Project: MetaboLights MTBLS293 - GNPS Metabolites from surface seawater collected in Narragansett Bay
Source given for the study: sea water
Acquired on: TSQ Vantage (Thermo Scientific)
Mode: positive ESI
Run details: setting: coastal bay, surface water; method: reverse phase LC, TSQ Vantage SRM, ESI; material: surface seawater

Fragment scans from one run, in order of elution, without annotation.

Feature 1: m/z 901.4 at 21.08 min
901.7; 51 | 901.2; 11 | 883.5; 8 | 882.9; 5 | 828.4; 6 | 713.5; 3 | 665.5; 3 | 599.2; 2 | 593.3; 3 | 581.4; 17 | 567.0; 100 | 565.0; 6 | 439.3; 4 | 353.3; 9

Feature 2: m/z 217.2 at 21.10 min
217.1; 70 | 205.0; 5 | 199.9; 11 | 198.9; 100 | 196.5; 26 | 189.1; 6 | 185.1; 33 | 175.8; 85 | 174.8; 44 | 173.0; 10 | 171.0; 11 | 156.8; 30 | 145.8; 6 | 144.9; 19 | 135.0; 17 | 130.0; 13 | 129.0; 6 | 110.9; 16 | 103.8; 5 | 90.9; 10 | 80.7; 9 | 72.8; 10

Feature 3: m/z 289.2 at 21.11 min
289.1; 40 | 275.3; 7 | 272.1; 12 | 271.2; 100 | 269.3; 8 | 268.7; 19 | 261.2; 7 | 252.9; 26 | 248.0; 15 | 247.1; 24 | 246.1; 13 | 245.3; 29 | 243.2; 8 | 225.0; 12 | 220.9; 24 | 217.0; 20 | 215.2; 16 | 211.2; 12 | 199.2; 13 | 191.4; 12 | 187.2; 10 | 159.9; 13

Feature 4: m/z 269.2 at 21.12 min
269.1; 11 | 251.9; 2 | 251.2; 84 | 249.0; 3 | 241.2; 7 | 228.1; 5 | 227.1; 5 | 223.2; 6 | 213.0; 2 | 209.2; 4 | 191.2; 3 | 187.1; 4 | 169.1; 3 | 163.1; 8 | 161.0; 3 | 155.1; 19 | 139.1; 3 | 123.0; 4 | 118.8; 4 | 109.2; 4 | 106.9; 100 | 85.0; 4

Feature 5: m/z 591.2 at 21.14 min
573.2; 100 | 571.7; 42 | 563.2; 25 | 555.1; 13 | 547.2; 22 | 545.1; 4 | 544.6; 40 | 532.6; 31 | 531.4; 2 | 516.7; 8 | 511.2; 18 | 462.3; 23 | 460.9; 53 | 420.8; 9 | 362.5; 3 | 355.2; 19 | 347.4; 49 | 342.0; 3 | 334.3; 8 | 305.0; 3 | 303.1; 29 | 176.9; 7

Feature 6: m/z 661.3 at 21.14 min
643.1; 4 | 625.1; 20 | 619.8; 6 | 615.1; 10 | 603.1; 5 | 587.0; 36 | 581.8; 10 | 569.3; 55 | 552.1; 9 | 549.1; 5 | 526.9; 9 | 524.9; 9 | 507.3; 100 | 345.0; 8 | 339.1; 34 | 321.0; 5 | 303.2; 2 | 280.7; 7 | 274.0; 13 | 265.2; 4 | 259.1; 6 | 237.3; 12

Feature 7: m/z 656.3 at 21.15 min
656.5; 7 | 639.0; 20 | 638.4; 21 | 637.1; 100 | 627.4; 83 | 624.4; 21 | 616.4; 15 | 610.0; 50 | 577.8; 27 | 561.8; 3 | 540.6; 18 | 519.6; 42 | 498.4; 9 | 472.8; 5 | 456.8; 75 | 447.1; 47 | 291.4; 54

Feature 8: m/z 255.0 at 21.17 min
255.3; 11 | 237.2; 77 | 236.0; 22 | 219.1; 6 | 214.0; 4 | 213.1; 11 | 211.1; 4 | 209.2; 4 | 205.3; 9 | 199.2; 9 | 197.1; 10 | 196.3; 6 | 195.1; 4 | 184.9; 4 | 179.1; 4 | 172.0; 4 | 171.1; 6 | 163.2; 5 | 130.1; 10 | 123.1; 5 | 122.0; 3 | 87.9; 100

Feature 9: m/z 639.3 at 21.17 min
639.4; 23 | 622.3; 63 | 605.1; 23 | 595.7; 21 | 582.1; 17 | 554.5; 8 | 546.0; 43 | 542.1; 40 | 539.5; 100 | 502.4; 21 | 495.4; 70 | 413.2; 12 | 404.2; 3 | 371.5; 32 | 235.6; 47

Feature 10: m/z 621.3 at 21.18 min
621.6; 100 | 603.1; 32 | 585.2; 19 | 582.7; 58 | 575.3; 28 | 568.2; 21 | 563.2; 32 | 561.0; 54 | 546.6; 19 | 520.6; 43 | 457.1; 18 | 440.2; 18 | 425.1; 14 | 416.5; 30 | 407.1; 18 | 369.1; 23 | 317.3; 14 | 305.2; 69 | 303.4; 19 | 293.2; 17 | 231.2; 15 | 190.0; 24

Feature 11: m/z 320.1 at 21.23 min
320.2; 100 | 304.9; 20 | 302.1; 25 | 301.0; 16 | 298.8; 33 | 296.5; 5 | 292.2; 44 | 291.2; 10 | 290.4; 7 | 289.3; 5 | 279.0; 7 | 278.3; 21 | 276.1; 27 | 275.4; 46 | 252.0; 17 | 246.1; 11 | 238.2; 10 | 223.9; 6 | 222.9; 19 | 214.4; 7 | 206.9; 10 | 120.1; 9

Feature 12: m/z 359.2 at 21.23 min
359.2; 100 | 341.3; 21 | 340.3; 44 | 330.1; 1 | 317.9; 1 | 317.0; 1 | 314.4; 5 | 313.1; 2 | 303.2; 3 | 278.1; 1 | 275.7; 1 | 273.2; 1 | 245.1; 3 | 224.9; 1 | 214.4; 1 | 185.0; 1 | 155.1; 6 | 113.1; 1 | 106.0; 2

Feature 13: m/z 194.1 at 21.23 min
194.1; 30 | 179.1; 12 | 176.3; 5 | 173.5; 8 | 172.9; 5 | 166.0; 100 | 152.9; 90 | 151.9; 6 | 149.8; 3 | 134.9; 41 | 132.1; 4 | 110.8; 3 | 99.9; 6 | 58.0; 7

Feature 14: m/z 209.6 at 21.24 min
209.3; 85 | 197.6; 85 | 194.2; 19 | 191.1; 49 | 190.3; 7 | 189.7; 8 | 189.0; 100 | 182.1; 14 | 181.1; 15 | 169.1; 7 | 168.0; 22 | 167.0; 15 | 166.2; 7 | 163.2; 13 | 154.2; 14 | 153.1; 25 | 149.0; 8 | 128.1; 6 | 127.1; 61 | 123.1; 7 | 109.1; 16 | 71.9; 14

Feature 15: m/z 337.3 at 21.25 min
337.1; 18 | 320.3; 11 | 319.3; 100 | 263.1; 2 | 175.0; 7

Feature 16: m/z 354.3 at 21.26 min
354.3; 7 | 339.3; 2 | 338.4; 3 | 337.8; 18 | 337.2; 27 | 336.4; 2 | 324.3; 4 | 323.1; 3 | 319.5; 2 | 313.8; 6 | 299.1; 2 | 295.1; 4 | 288.0; 4 | 287.0; 3 | 274.8; 2 | 175.9; 66 | 174.9; 100 | 119.0; 5 | 103.9; 27 | 102.9; 75

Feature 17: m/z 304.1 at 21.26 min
304.1; 20 | 291.5; 2 | 289.1; 3 | 286.2; 23 | 285.3; 3 | 283.4; 6 | 280.7; 4 | 276.9; 3 | 264.0; 2 | 263.1; 100 | 262.4; 3 | 261.1; 5 | 259.3; 6 | 257.4; 3 | 246.2; 3 | 240.1; 2 | 234.2; 3 | 226.9; 5 | 193.1; 4 | 175.2; 3

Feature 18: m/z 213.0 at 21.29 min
213.2; 51 | 197.2; 6 | 196.1; 6 | 195.0; 77 | 194.2; 7 | 192.2; 5 | 185.2; 19 | 177.1; 31 | 172.0; 26 | 171.0; 20 | 170.0; 50 | 168.2; 6 | 166.9; 100 | 157.1; 10 | 143.1; 7 | 134.1; 8 | 120.1; 9 | 119.0; 50 | 106.9; 7 | 94.9; 8 | 94.1; 15 | 88.1; 11

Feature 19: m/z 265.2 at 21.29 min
247.1; 18 | 237.1; 4 | 229.0; 4 | 223.1; 2 | 219.1; 17 | 209.0; 100 | 191.0; 55 | 185.0; 28 | 183.3; 4 | 163.1; 9 | 149.1; 2 | 135.0; 39 | 100.1; 2

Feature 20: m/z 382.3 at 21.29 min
382.4; 21 | 368.4; 6 | 365.2; 10 | 364.2; 25 | 354.6; 12 | 346.5; 8 | 345.9; 11 | 341.1; 33 | 337.1; 10 | 336.2; 6 | 332.2; 11 | 310.3; 9 | 304.3; 5 | 301.3; 9 | 277.3; 5 | 272.5; 6 | 262.0; 19 | 260.6; 10 | 252.0; 6 | 248.0; 9 | 177.9; 5 | 174.9; 100

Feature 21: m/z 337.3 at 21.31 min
321.1; 13 | 320.2; 100 | 319.2; 20 | 310.6; 6 | 310.1; 4 | 303.2; 5 | 297.5; 4 | 297.0; 5 | 296.2; 8 | 295.1; 6 | 288.1; 4 | 277.1; 6 | 256.4; 16 | 239.5; 7 | 236.1; 5 | 234.9; 3 | 221.4; 6 | 212.3; 4 | 196.3; 6 | 133.8; 4 | 104.1; 6 | 102.8; 4

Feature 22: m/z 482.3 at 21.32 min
482.3; 46 | 465.1; 100 | 464.5; 46 | 447.4; 92 | 446.9; 69 | 446.4; 41 | 441.0; 61 | 438.4; 10 | 424.6; 12 | 423.2; 10 | 421.5; 21 | 397.4; 24 | 396.1; 19 | 364.9; 14 | 334.9; 13 | 303.0; 20 | 293.2; 18 | 285.0; 24 | 271.1; 11 | 262.1; 49 | 245.1; 21 | 222.1; 13

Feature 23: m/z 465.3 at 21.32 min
447.8; 18 | 446.9; 100 | 438.1; 13 | 437.0; 14 | 428.8; 49 | 424.0; 20 | 420.3; 13 | 419.2; 34 | 409.8; 10 | 405.2; 11 | 398.3; 16 | 386.4; 30 | 371.5; 10 | 367.0; 12 | 347.3; 11 | 344.9; 16 | 327.1; 25 | 308.9; 23 | 272.1; 24 | 260.3; 11 | 253.6; 54 | 210.9; 11

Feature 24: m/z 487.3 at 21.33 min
487.2; 100 | 471.1; 4 | 469.4; 17 | 448.8; 7 | 427.0; 5 | 422.5; 9 | 407.0; 8 | 394.6; 33 | 371.2; 1 | 359.3; 3 | 325.2; 1 | 320.3; 11 | 311.2; 7 | 295.2; 4 | 261.2; 1 | 259.1; 7 | 248.9; 8 | 245.0; 1 | 203.1; 8 | 187.3; 3 | 185.2; 10 | 161.0; 5

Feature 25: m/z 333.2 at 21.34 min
333.5; 25 | 315.0; 67 | 314.4; 11 | 297.2; 12 | 291.1; 9 | 288.2; 11 | 287.0; 17 | 283.5; 8 | 273.2; 27 | 263.2; 12 | 255.2; 60 | 251.3; 12 | 227.2; 15 | 219.1; 9 | 213.2; 14 | 211.3; 8 | 198.9; 33 | 189.3; 9 | 172.2; 8 | 160.9; 12 | 156.9; 9 | 149.1; 100

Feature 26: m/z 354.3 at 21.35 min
338.8; 24 | 338.0; 39 | 337.3; 14 | 336.7; 6 | 326.1; 4 | 324.3; 7 | 315.0; 3 | 314.4; 10 | 311.3; 12 | 310.4; 5 | 298.2; 5 | 297.3; 7 | 286.1; 4 | 277.1; 4 | 272.7; 3 | 177.0; 33 | 176.0; 97 | 174.9; 100 | 174.3; 4 | 105.0; 12 | 104.0; 44 | 103.0; 84

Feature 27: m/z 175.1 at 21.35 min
158.0; 8 | 157.2; 38 | 154.4; 63 | 147.1; 42 | 145.8; 7 | 143.0; 17 | 133.9; 100 | 133.0; 29 | 130.8; 7 | 121.8; 6 | 119.0; 15 | 115.0; 20 | 109.1; 4 | 104.9; 7 | 103.0; 22 | 88.0; 2 | 87.1; 3 | 85.0; 3 | 80.8; 3

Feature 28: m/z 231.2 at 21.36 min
231.2; 23 | 216.9; 13 | 213.2; 12 | 199.1; 48 | 195.2; 4 | 189.9; 4 | 189.0; 57 | 175.1; 5 | 173.1; 2 | 170.9; 100 | 149.2; 3 | 145.1; 3 | 143.1; 3 | 131.0; 3 | 129.0; 5

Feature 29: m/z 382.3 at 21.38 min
365.9; 12 | 365.4; 19 | 364.9; 100 | 355.3; 9 | 351.3; 15 | 347.4; 28 | 346.8; 22 | 345.0; 7 | 341.2; 26 | 337.8; 19 | 337.1; 24 | 323.5; 16 | 323.0; 49 | 313.1; 26 | 308.9; 11 | 301.2; 9 | 268.9; 7 | 268.1; 10 | 266.0; 11 | 233.2; 15 | 214.4; 9 | 175.1; 24

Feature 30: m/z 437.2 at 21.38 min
437.5; 21 | 427.8; 26 | 419.1; 24 | 418.2; 13 | 394.2; 7 | 392.2; 34 | 391.6; 34 | 391.0; 100 | 379.1; 6 | 369.6; 7 | 357.2; 19 | 349.1; 7 | 340.0; 10 | 339.4; 11 | 321.4; 5 | 319.8; 14 | 315.1; 5 | 305.2; 11 | 303.2; 55 | 283.2; 9 | 267.2; 19 | 226.2; 5

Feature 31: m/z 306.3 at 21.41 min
306.2; 17 | 289.0; 100 | 288.0; 15 | 287.0; 4 | 278.1; 2 | 270.2; 4 | 264.8; 7 | 262.2; 4 | 233.2; 2 | 217.0; 7 | 213.2; 2 | 182.2; 2 | 172.9; 2 | 145.1; 4 | 144.6; 3

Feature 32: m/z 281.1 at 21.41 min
281.2; 24 | 264.2; 6 | 263.0; 94 | 262.1; 17 | 249.0; 4 | 248.2; 3 | 245.1; 11 | 240.0; 6 | 239.2; 18 | 237.1; 5 | 234.8; 8 | 225.1; 10 | 221.4; 4 | 220.3; 9 | 211.2; 6 | 208.0; 22 | 202.8; 5 | 202.0; 6 | 151.0; 12 | 115.9; 100 | 95.1; 4 | 87.9; 5

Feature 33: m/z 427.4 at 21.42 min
427.5; 4 | 409.8; 8 | 409.1; 23 | 391.2; 9 | 387.3; 4 | 385.9; 3 | 380.9; 10 | 368.7; 3 | 365.2; 4 | 345.0; 3 | 341.4; 3 | 318.2; 15 | 311.9; 10 | 301.1; 9 | 293.7; 6 | 287.0; 53 | 277.4; 4 | 269.5; 5 | 268.9; 100 | 195.3; 3 | 146.9; 7 | 129.0; 31

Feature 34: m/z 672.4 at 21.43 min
655.0; 18 | 654.5; 52 | 637.1; 100 | 636.6; 41 | 626.2; 35 | 623.5; 11 | 615.9; 3 | 614.5; 25 | 545.2; 42 | 536.4; 15 | 510.3; 53 | 475.1; 26 | 392.4; 8 | 371.8; 27 | 265.2; 40

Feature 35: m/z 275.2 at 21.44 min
275.3; 27 | 261.2; 16 | 258.2; 13 | 257.1; 100 | 248.9; 17 | 239.2; 82 | 229.2; 31 | 215.2; 27 | 207.1; 14 | 205.1; 28 | 201.1; 18 | 197.1; 13 | 193.1; 25 | 187.1; 17 | 181.2; 16 | 173.1; 69 | 171.3; 18 | 161.1; 45 | 159.1; 28 | 157.1; 16 | 147.1; 20 | 131.1; 20

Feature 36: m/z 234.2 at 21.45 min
234.2; 14 | 216.2; 6 | 213.6; 4 | 198.2; 98 | 193.0; 5 | 191.9; 8 | 188.1; 3 | 181.1; 82 | 163.1; 100 | 141.9; 7 | 139.1; 3 | 128.0; 8 | 125.0; 5 | 123.2; 7 | 121.0; 9 | 114.0; 15 | 109.1; 4 | 107.1; 13 | 96.9; 8 | 94.9; 3 | 83.0; 6 | 80.9; 6

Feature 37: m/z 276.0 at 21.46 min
276.0; 45 | 266.2; 11 | 259.4; 19 | 258.8; 36 | 258.1; 37 | 257.1; 73 | 248.0; 12 | 239.9; 24 | 239.2; 46 | 234.8; 100 | 233.3; 28 | 230.3; 20 | 215.3; 30 | 200.9; 27 | 198.9; 16 | 197.0; 25 | 175.1; 29 | 173.0; 59 | 161.2; 19 | 157.1; 11 | 133.3; 13 | 119.0; 18

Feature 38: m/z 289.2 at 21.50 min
289.5; 14 | 280.7; 16 | 277.1; 9 | 271.2; 100 | 268.6; 17 | 261.4; 15 | 253.4; 9 | 248.1; 23 | 247.5; 29 | 243.2; 24 | 237.0; 9 | 233.3; 9 | 231.2; 7 | 229.3; 9 | 227.1; 6 | 220.9; 56 | 216.8; 11 | 203.0; 63 | 187.0; 10 | 183.4; 8 | 145.1; 31 | 124.0; 6

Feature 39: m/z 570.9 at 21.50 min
571.3; 2 | 553.2; 39 | 539.2; 2 | 534.8; 3 | 533.3; 5 | 532.3; 4 | 525.1; 3 | 524.2; 2 | 413.6; 3 | 360.0; 4 | 345.2; 14 | 340.9; 3 | 318.1; 2 | 316.9; 100 | 312.3; 4 | 199.0; 3

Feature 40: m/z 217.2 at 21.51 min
217.1; 100 | 205.0; 6 | 199.1; 79 | 196.2; 49 | 188.9; 11 | 188.0; 10 | 185.1; 38 | 180.9; 14 | 175.9; 41 | 175.0; 51 | 171.0; 15 | 170.2; 11 | 156.9; 56 | 154.9; 11 | 147.2; 7 | 141.2; 5 | 133.0; 12 | 127.0; 39 | 121.0; 8 | 78.9; 8 | 73.0; 8 | 69.1; 4

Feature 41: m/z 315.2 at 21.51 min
315.2; 24 | 297.1; 100 | 296.3; 11 | 287.2; 7 | 279.2; 28 | 273.5; 8 | 269.2; 9 | 265.3; 8 | 256.8; 7 | 251.3; 9 | 243.1; 10 | 241.1; 69 | 233.2; 11 | 225.0; 9 | 223.0; 16 | 221.2; 9 | 213.3; 12 | 207.1; 14 | 205.2; 8 | 187.1; 20 | 185.2; 15 | 181.2; 11

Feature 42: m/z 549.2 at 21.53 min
549.3; 9 | 537.2; 4 | 531.2; 100 | 513.3; 9 | 489.2; 6 | 484.2; 5 | 477.3; 5 | 454.0; 5 | 403.5; 2 | 395.5; 3 | 384.9; 5 | 384.1; 6 | 383.1; 2 | 363.0; 3 | 355.0; 6 | 323.1; 36 | 305.0; 10 | 231.1; 20 | 219.1; 2 | 215.2; 2 | 213.3; 8 | 185.0; 2

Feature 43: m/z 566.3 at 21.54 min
566.3; 5 | 556.3; 3 | 548.9; 13 | 547.6; 4 | 531.1; 100 | 525.1; 4 | 509.1; 7 | 505.4; 8 | 473.4; 4 | 406.5; 3 | 385.5; 8 | 323.1; 26 | 305.5; 9 | 305.0; 18 | 265.3; 4 | 256.2; 5 | 243.4; 3 | 231.2; 34 | 221.2; 3 | 213.5; 9

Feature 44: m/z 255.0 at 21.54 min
255.2; 12 | 241.4; 5 | 237.1; 51 | 236.3; 9 | 234.7; 4 | 227.1; 9 | 226.0; 4 | 219.1; 7 | 213.0; 9 | 212.2; 4 | 210.9; 6 | 209.0; 6 | 205.1; 7 | 184.2; 3 | 173.0; 6 | 172.1; 4 | 161.1; 5 | 149.0; 6 | 130.1; 12 | 123.0; 6 | 109.0; 4 | 87.8; 100

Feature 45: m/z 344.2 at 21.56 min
344.4; 49 | 327.1; 100 | 326.2; 38 | 324.0; 7 | 316.5; 6 | 308.2; 3 | 307.4; 4 | 302.6; 7 | 300.5; 10 | 299.1; 4 | 279.1; 4 | 277.3; 4 | 269.9; 3 | 252.2; 4 | 249.1; 3 | 237.0; 5 | 214.2; 4 | 206.1; 9 | 200.2; 9 | 177.7; 4 | 169.2; 7 | 131.0; 4

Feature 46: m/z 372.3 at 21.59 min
372.2; 7 | 355.1; 10 | 354.3; 20 | 343.9; 4 | 331.2; 5 | 326.8; 45 | 315.8; 4 | 311.4; 4 | 304.2; 14 | 294.8; 64 | 289.0; 7 | 277.0; 10 | 269.3; 17 | 268.5; 13 | 268.0; 13 | 259.9; 9 | 241.3; 4 | 167.3; 3 | 165.0; 7 | 146.9; 9 | 143.1; 100 | 129.2; 6

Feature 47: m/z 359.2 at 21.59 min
359.3; 100 | 342.2; 5 | 341.1; 31 | 324.1; 3 | 323.6; 4 | 322.9; 7 | 318.9; 3 | 318.0; 10 | 316.6; 5 | 313.2; 5 | 301.1; 3 | 296.8; 2 | 285.3; 5 | 277.7; 4 | 276.4; 2 | 259.2; 3 | 232.5; 3 | 229.2; 2 | 215.2; 3 | 201.7; 2 | 197.2; 3 | 195.1; 4

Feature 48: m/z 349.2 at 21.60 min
349.3; 53 | 344.2; 11 | 340.7; 38 | 331.1; 100 | 321.3; 13 | 317.3; 29 | 307.3; 20 | 299.3; 12 | 291.2; 25 | 289.4; 13 | 288.7; 11 | 285.1; 12 | 279.1; 54 | 276.2; 18 | 266.3; 14 | 261.4; 22 | 260.8; 12 | 230.5; 13 | 225.0; 32 | 215.0; 19 | 210.2; 12 | 207.1; 18

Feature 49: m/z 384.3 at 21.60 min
384.5; 90 | 367.1; 18 | 360.2; 6 | 355.9; 17 | 354.4; 20 | 348.0; 9 | 343.2; 11 | 341.1; 16 | 336.7; 70 | 324.1; 5 | 307.0; 11 | 300.2; 5 | 286.3; 13 | 278.1; 7 | 247.2; 5 | 219.2; 7 | 216.2; 7 | 208.2; 7 | 198.8; 6 | 189.3; 12 | 174.9; 100 | 160.2; 13

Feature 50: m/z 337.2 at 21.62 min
337.2; 20 | 320.2; 11 | 319.2; 100

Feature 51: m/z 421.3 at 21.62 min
421.4; 6 | 405.9; 3 | 403.1; 73 | 389.7; 3 | 389.1; 2 | 379.9; 3 | 378.8; 8 | 377.3; 2 | 375.5; 3 | 363.0; 3 | 343.1; 2 | 339.3; 3 | 304.1; 3 | 295.1; 4 | 292.9; 2 | 287.0; 3 | 285.5; 3 | 257.2; 100 | 239.4; 14 | 221.0; 8 | 193.1; 2

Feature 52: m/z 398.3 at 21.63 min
398.3; 52 | 379.5; 22 | 369.2; 14 | 363.3; 64 | 362.7; 8 | 356.8; 12 | 354.3; 8 | 352.9; 12 | 349.2; 19 | 345.4; 35 | 331.1; 89 | 316.2; 17 | 313.3; 56 | 299.3; 50 | 281.1; 100 | 270.4; 18 | 264.2; 13 | 263.2; 9 | 239.2; 19 | 233.3; 16 | 201.1; 10 | 173.2; 12

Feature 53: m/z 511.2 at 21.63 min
493.5; 6 | 484.2; 6 | 479.0; 17 | 475.1; 14 | 470.0; 8 | 469.3; 7 | 465.3; 6 | 454.4; 7 | 453.3; 31 | 429.7; 15 | 414.2; 12 | 413.2; 100 | 394.8; 6 | 387.2; 5 | 383.2; 19 | 365.3; 20 | 339.3; 27 | 319.0; 13 | 307.3; 5 | 285.1; 12 | 229.4; 8 | 220.1; 8

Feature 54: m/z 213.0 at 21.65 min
213.1; 33 | 196.0; 14 | 195.1; 100 | 194.3; 6 | 185.0; 23 | 180.9; 6 | 177.2; 20 | 171.9; 10 | 171.1; 16 | 170.2; 58 | 169.1; 15 | 166.7; 80 | 152.9; 7 | 152.2; 10 | 131.1; 9 | 123.0; 5 | 120.8; 6 | 119.0; 35 | 110.9; 6 | 95.0; 6 | 93.9; 31 | 87.9; 14

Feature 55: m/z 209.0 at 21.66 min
209.1; 100 | 196.7; 19 | 194.0; 14 | 191.1; 50 | 188.1; 9 | 181.0; 11 | 167.9; 8 | 166.8; 10 | 162.8; 7 | 153.0; 5 | 149.3; 13 | 139.2; 5 | 135.1; 5 | 127.1; 62 | 124.1; 5 | 123.1; 9 | 119.0; 6 | 109.0; 9 | 106.9; 9 | 97.0; 4 | 85.0; 5 | 71.9; 6

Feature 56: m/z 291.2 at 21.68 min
276.2; 5 | 273.1; 100 | 270.5; 6 | 255.1; 61 | 249.2; 5 | 237.2; 35 | 233.9; 5 | 233.2; 7 | 231.2; 9 | 219.2; 62 | 217.0; 12 | 211.3; 6 | 201.1; 25 | 199.1; 16 | 197.1; 7 | 191.1; 6 | 185.1; 6 | 183.1; 8 | 181.0; 6 | 175.2; 9 | 171.0; 9 | 153.2; 5

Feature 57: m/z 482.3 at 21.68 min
482.6; 20 | 467.9; 17 | 465.0; 84 | 464.2; 78 | 450.0; 12 | 447.1; 43 | 443.7; 12 | 439.2; 20 | 426.1; 23 | 422.0; 16 | 415.0; 41 | 406.7; 24 | 393.1; 26 | 381.4; 16 | 368.0; 29 | 366.8; 18 | 359.3; 20 | 325.0; 12 | 323.3; 12 | 303.3; 100 | 302.6; 15 | 257.2; 28

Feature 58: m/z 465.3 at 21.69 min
465.4; 65 | 455.9; 48 | 447.0; 75 | 446.2; 19 | 429.2; 28 | 424.0; 24 | 418.9; 50 | 416.5; 49 | 407.0; 14 | 406.1; 29 | 390.3; 22 | 387.3; 100 | 382.4; 81 | 371.1; 34 | 351.8; 37 | 334.4; 27 | 329.2; 28 | 303.2; 37 | 293.0; 49 | 267.0; 40 | 226.9; 20 | 163.3; 16

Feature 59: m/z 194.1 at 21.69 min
194.2; 35 | 185.1; 3 | 179.1; 11 | 177.1; 6 | 176.1; 5 | 173.7; 3 | 172.5; 4 | 170.9; 6 | 166.1; 73 | 152.9; 100 | 152.1; 10 | 135.0; 52 | 99.9; 6 | 80.9; 3 | 57.9; 8

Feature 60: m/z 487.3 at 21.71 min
487.3; 100 | 469.0; 19 | 455.2; 5 | 452.3; 7 | 451.0; 15 | 450.3; 4 | 438.0; 8 | 435.9; 14 | 423.9; 10 | 423.3; 7 | 401.0; 7 | 397.0; 7 | 387.4; 4 | 381.7; 13 | 374.2; 16 | 369.0; 12 | 336.1; 10 | 326.9; 5 | 288.3; 6 | 259.2; 15 | 247.9; 5 | 247.2; 19

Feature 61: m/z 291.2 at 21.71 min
291.4; 4 | 275.2; 4 | 274.2; 29 | 259.2; 2 | 256.3; 11 | 250.7; 11 | 246.1; 7 | 241.2; 3 | 238.2; 6 | 234.3; 3 | 229.1; 3 | 228.4; 3 | 226.2; 2 | 220.1; 17 | 219.1; 100 | 217.1; 3 | 203.9; 3 | 186.2; 4 | 182.1; 2 | 175.1; 3 | 148.0; 3 | 147.2; 3

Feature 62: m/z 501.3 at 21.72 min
489.6; 58 | 482.7; 100 | 473.3; 33 | 464.9; 40 | 456.8; 37 | 447.2; 5 | 431.0; 23 | 421.0; 7 | 420.5; 40 | 418.2; 81 | 402.7; 39 | 386.2; 44 | 368.9; 37 | 344.0; 42 | 334.3; 34 | 316.5; 8 | 293.0; 12 | 277.1; 34 | 271.2; 23 | 257.7; 15 | 225.4; 7 | 209.0; 13

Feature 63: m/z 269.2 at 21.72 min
269.3; 39 | 254.2; 12 | 251.1; 100 | 250.5; 13 | 247.9; 9 | 241.3; 10 | 233.0; 8 | 223.2; 27 | 219.2; 17 | 213.2; 57 | 209.2; 19 | 179.2; 12 | 163.1; 9 | 155.0; 10 | 150.9; 6 | 149.4; 7 | 137.0; 9 | 123.0; 17 | 121.1; 5 | 108.9; 10 | 106.9; 96 | 81.0; 8
